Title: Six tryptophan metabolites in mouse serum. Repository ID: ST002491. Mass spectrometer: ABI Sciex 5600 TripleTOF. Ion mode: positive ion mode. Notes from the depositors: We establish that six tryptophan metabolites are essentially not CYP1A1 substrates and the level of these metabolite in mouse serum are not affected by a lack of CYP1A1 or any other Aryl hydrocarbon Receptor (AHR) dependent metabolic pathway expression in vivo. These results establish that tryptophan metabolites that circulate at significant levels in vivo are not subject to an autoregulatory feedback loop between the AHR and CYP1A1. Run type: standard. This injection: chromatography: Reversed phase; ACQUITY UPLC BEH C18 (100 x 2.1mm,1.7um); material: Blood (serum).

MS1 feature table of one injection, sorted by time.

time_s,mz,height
371,169.085,1.8e2
371,385.220,1.8e2
371,77.998,1.5e2
371,201.075,1.5e2
371,569.395,1.4e2
371,287.145,1.4e2
371,320.245,1.3e2
371,258.143,1.3e2
371,98.983,1.1e2
371,525.361,1.1e2
371,101.060,1.1e2
371,225.916,1.1e2
371,125.095,1.1e2
371,150.128,8.1e1
371,262.915,7.8e1
371,140.994,6.4e1
373,199.130,3.8e2
373,225.111,1.4e2
373,332.214,1.2e2
373,125.963,1.1e2
373,259.116,1.1e2
373,158.153,1.0e2
373,117.958,9.2e1
373,135.926,9.0e1
373,311.146,8.7e1
373,234.097,8.4e1
373,153.091,7.5e1
373,216.128,6.1e1
373,103.955,5.1e1
375,475.326,4.0e2
375,165.089,8.4e1
375,402.218,4.7e1
378,193.083,2.0e2
378,276.119,8.6e1
378,533.331,6.8e1
378,139.111,6.2e1
380,194.116,4.9e2
380,200.097,1.2e2
380,272.156,1.1e2
380,307.211,1.0e2
380,327.141,9.7e1
380,191.104,9.5e1
380,483.353,9.2e1
380,123.099,8.7e1
380,207.063,7.7e1
380,134.081,6.0e1
380,155.106,5.5e1
383,426.309,3.5e2
383,151.036,1.8e2
383,468.327,1.4e2
383,228.089,1.4e2
383,209.115,1.3e2
383,89.506,1.2e2
383,511.354,1.2e2
383,136.110,1.1e2
383,225.912,7.9e1
383,214.114,5.8e1
385,69.010,1.3e2
387,253.179,7.2e1
387,442.336,6.0e1
392,294.863,1.7e2
392,219.899,1.2e2
392,309.131,1.0e2
392,281.135,9.8e1
392,141.072,6.8e1
392,249.112,6.6e1
392,295.853,6.1e1
394,352.233,2.2e2
394,53.845,2.0e2
394,269.098,1.5e2
394,267.124,1.5e2
394,91.014,1.4e2
394,351.101,1.4e2
394,230.889,1.3e2
394,101.964,1.3e2
394,221.152,1.1e2
394,454.302,1.1e2
394,249.185,9.0e1
394,193.122,8.6e1
394,277.102,8.3e1
394,174.955,8.2e1
397,208.943,5.4e2
397,82.996,4.1e2
397,185.114,3.6e2
397,229.104,2.0e2
397,207.099,1.9e2
397,313.235,1.8e2
397,223.988,1.6e2
397,80.050,1.6e2
397,257.099,1.4e2
397,183.963,1.2e2
397,374.224,1.1e2
397,150.127,1.1e2
397,73.532,9.4e1
397,112.007,9.2e1
397,245.101,9.1e1
399,410.280,7.8e1
399,448.297,6.7e1
399,54.497,5.9e1
402,239.090,4.9e2
402,182.191,2.5e2
402,390.253,2.0e2
402,459.259,1.5e2
402,155.068,1.1e2
402,130.936,6.1e1
404,138.975,1.2e2
404,511.350,1.1e2
404,368.270,1.1e2
404,141.935,1.1e2
404,357.152,9.4e1
404,330.163,7.6e1
404,195.126,7.2e1
404,299.113,6.6e1
404,355.108,6.5e1
404,115.939,4.9e1
404,283.175,4.8e1
406,373.222,7.8e2
406,313.161,6.1e2
406,71.929,3.6e2
406,293.857,3.5e2
406,184.983,3.3e2
406,358.201,2.6e2
406,293.198,2.5e2
406,279.095,2.3e2
406,332.214,2.1e2
406,241.886,2.0e2
406,87.924,1.7e2
406,137.964,1.7e2
406,241.141,1.6e2
406,258.139,1.5e2
406,437.237,1.3e2
406,392.821,1.3e2
406,136.113,1.0e2
406,181.924,1.0e2
406,67.521,8.4e1
406,153.093,7.9e1
406,237.865,7.9e1
406,187.925,7.9e1
406,285.878,6.5e1
409,134.081,5.5e1
411,288.921,5.2e1
414,125.964,7.0e1
414,229.107,5.3e1
416,191.941,1.7e2
416,517.299,1.3e2
416,213.146,1.1e2
416,327.142,1.1e2
416,225.915,9.2e1
416,98.000,8.7e1
416,297.131,8.5e1
416,314.166,7.4e1
416,361.236,6.5e1
416,345.190,6.0e1
418,243.121,7.3e2
418,241.106,5.5e2
418,145.929,4.1e2
418,489.307,3.7e2
418,327.180,2.9e2
418,415.193,1.9e2
418,393.209,1.9e2
418,172.956,1.8e2
418,140.996,1.8e2
418,235.167,1.7e2
418,388.238,1.6e2
418,173.080,1.6e2
418,216.131,1.4e2
418,214.114,1.4e2
418,56.049,1.2e2
418,289.199,1.1e2
418,432.271,1.1e2
418,116.974,1.1e2
418,181.085,1.1e2
418,234.942,9.2e1
418,272.156,8.8e1
421,109.101,1.4e3
421,81.070,7.3e1
421,307.084,6.3e1
423,561.329,7.7e1
423,385.222,7.4e1
423,365.137,6.8e1
423,583.407,6.6e1
425,279.159,9.8e1
425,245.099,7.1e1
425,204.098,6.8e1
428,267.121,1.7e2
428,209.938,1.4e2
428,415.232,1.3e2
428,160.964,1.2e2
428,256.078,1.0e2
428,429.244,1.0e2
428,390.257,8.3e1
428,445.119,8.0e1
428,228.091,7.8e1
428,253.142,6.7e1
430,287.145,3.9e2
430,199.130,3.6e2
430,426.310,2.6e2
430,258.139,2.0e2
430,251.186,1.8e2
430,249.110,1.6e2
